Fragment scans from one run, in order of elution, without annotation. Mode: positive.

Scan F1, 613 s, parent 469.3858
m_z: [92.067, 97.104, 125.018, 141.022, 183.116, 213.118, 215.189, 273.259, 285.179, 300.168, 301.195, 305.015, 305.217, 307.196, 312.219, 348.111, 381.438, 405.283, 464.050, 467.328, 467.541, 469.386]
height: [0.068, 0.071, 0.063, 0.064, 0.082, 0.054, 0.074, 0.058, 0.056, 0.057, 0.059, 0.061, 0.063, 0.056, 0.055, 0.056, 0.059, 0.059, 0.056, 0.075, 0.073, 1.000]

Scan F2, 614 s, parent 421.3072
m_z: [95.081, 149.031, 157.101, 159.156, 191.099, 197.061, 230.163, 247.883, 257.230, 287.183, 307.116, 309.185, 310.182, 328.235, 331.173, 365.246, 366.251, 367.247, 377.222, 406.296, 419.330, 421.307]
height: [0.026, 0.026, 0.024, 0.028, 0.025, 0.043, 0.024, 0.029, 0.029, 0.026, 0.026, 0.090, 0.041, 0.025, 0.026, 0.308, 0.135, 0.029, 0.037, 0.026, 0.035, 1.000]

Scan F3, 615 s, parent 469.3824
m_z: [87.056, 99.045, 100.112, 123.116, 139.138, 153.852, 163.150, 166.132, 170.996, 189.142, 211.184, 233.128, 242.285, 273.180, 286.170, 303.926, 366.970, 377.334, 398.822, 409.182, 467.331, 469.383]
height: [0.077, 0.091, 0.095, 0.078, 0.078, 0.068, 0.066, 0.064, 0.085, 0.081, 0.068, 0.074, 0.070, 0.064, 0.072, 0.070, 0.084, 0.070, 0.064, 0.074, 0.111, 1.000]

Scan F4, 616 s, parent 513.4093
m_z: [88.079, 95.089, 131.089, 163.077, 183.154, 190.904, 196.082, 197.153, 199.125, 227.179, 229.169, 257.109, 302.218, 308.287, 336.242, 344.087, 347.177, 464.149, 467.448, 495.362, 511.502, 513.409]
height: [0.076, 0.073, 0.098, 0.079, 0.078, 0.088, 0.078, 0.076, 0.074, 0.080, 0.092, 0.090, 0.078, 0.071, 0.095, 0.070, 0.083, 0.080, 0.070, 0.073, 0.073, 1.000]

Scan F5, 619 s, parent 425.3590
m_z: [95.091, 125.098, 156.139, 161.133, 164.094, 187.013, 201.105, 206.048, 213.987, 215.038, 231.163, 232.992, 239.053, 247.017, 296.224, 301.226, 345.279, 363.149, 381.163, 381.236, 423.191, 425.361]
height: [0.114, 0.109, 0.103, 0.096, 0.116, 0.117, 0.104, 0.101, 0.109, 0.093, 0.114, 0.096, 0.112, 0.096, 0.106, 0.220, 0.109, 0.093, 0.094, 0.101, 0.093, 1.000]

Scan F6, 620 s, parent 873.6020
m_z: [99.081, 117.091, 157.119, 175.131, 186.123, 215.140, 273.191, 313.198, 331.220, 371.232, 389.247, 447.288, 448.293, 505.328, 621.428, 679.452, 737.508, 738.493, 796.545, 853.661, 854.581, 873.594]
height: [0.083, 0.095, 0.082, 0.115, 0.097, 0.060, 0.113, 0.069, 0.066, 0.092, 0.154, 0.101, 0.081, 0.093, 0.129, 0.100, 0.112, 0.127, 0.061, 0.063, 0.060, 1.000]

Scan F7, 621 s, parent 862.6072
m_z: [87.043, 99.084, 108.085, 115.076, 117.091, 157.106, 157.121, 175.133, 177.120, 206.137, 233.174, 313.201, 389.248, 447.293, 448.298, 505.330, 563.372, 564.368, 621.420, 679.464, 680.458, 737.501]
height: [0.491, 0.371, 0.668, 0.393, 1.000, 0.400, 0.450, 0.700, 0.487, 0.457, 0.567, 0.319, 0.717, 0.565, 0.543, 0.585, 0.600, 0.386, 0.764, 0.634, 0.305, 0.553]

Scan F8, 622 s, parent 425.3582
m_z: [81.068, 109.102, 113.072, 116.952, 142.093, 145.095, 151.110, 155.144, 181.056, 205.125, 209.110, 217.098, 227.107, 239.176, 241.055, 263.062, 321.910, 342.290, 367.259, 413.317, 423.314, 425.359]
height: [0.152, 0.100, 0.120, 0.098, 0.103, 0.115, 0.096, 0.098, 0.100, 0.108, 0.134, 0.103, 0.105, 0.120, 0.112, 0.102, 0.134, 0.105, 0.108, 0.102, 0.181, 1.000]

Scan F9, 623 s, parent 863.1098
m_z: [115.074, 117.090, 157.102, 157.120, 175.132, 186.123, 206.138, 233.174, 314.197, 371.239, 389.253, 447.287, 504.328, 505.332, 561.367, 563.372, 619.411, 621.424, 679.454, 737.500, 738.506, 795.540]
height: [0.470, 1.000, 0.210, 0.562, 0.511, 0.346, 0.210, 0.612, 0.225, 0.223, 0.417, 0.666, 0.196, 0.565, 0.301, 0.559, 0.223, 0.464, 0.521, 0.412, 0.247, 0.228]

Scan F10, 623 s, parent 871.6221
m_z: [115.074, 117.091, 157.101, 157.120, 175.133, 176.139, 186.124, 233.174, 313.197, 371.241, 389.249, 429.283, 447.292, 505.334, 506.334, 545.362, 563.375, 621.409, 622.424, 679.462, 737.502, 795.537]
height: [0.562, 0.474, 0.330, 0.405, 0.399, 0.322, 0.789, 0.392, 0.446, 0.539, 0.487, 0.302, 1.000, 0.874, 0.309, 0.322, 0.557, 0.510, 0.358, 0.639, 0.639, 0.851]

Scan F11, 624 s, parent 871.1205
m_z: [115.078, 117.090, 157.098, 157.122, 175.133, 186.124, 215.149, 233.173, 244.165, 273.185, 313.199, 331.208, 389.248, 429.275, 447.289, 503.323, 505.336, 563.378, 621.415, 679.450, 737.500, 795.537]
height: [0.326, 0.647, 0.307, 0.469, 0.443, 0.590, 0.293, 0.428, 0.288, 0.471, 0.317, 0.390, 0.698, 0.302, 1.000, 0.298, 0.650, 0.486, 0.938, 0.574, 0.467, 0.600]

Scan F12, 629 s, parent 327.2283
m_z: [115.958, 131.086, 132.055, 154.079, 156.957, 197.094, 202.867, 206.003, 210.186, 224.151, 225.035, 231.063, 237.005, 239.887, 241.160, 244.885, 256.261, 270.271, 284.207, 308.225, 325.208, 327.229]
height: [0.127, 0.158, 0.141, 0.118, 0.137, 0.118, 0.133, 0.129, 0.168, 0.154, 0.135, 0.133, 0.122, 0.131, 0.120, 0.129, 0.145, 0.131, 0.120, 0.125, 0.234, 1.000]

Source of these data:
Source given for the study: environmental samples
MS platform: maXis
Preparation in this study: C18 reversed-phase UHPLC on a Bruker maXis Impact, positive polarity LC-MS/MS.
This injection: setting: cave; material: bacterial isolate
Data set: Cave Bacteria Metabolic Profiling
Tags: Cave Bacteria
MassIVE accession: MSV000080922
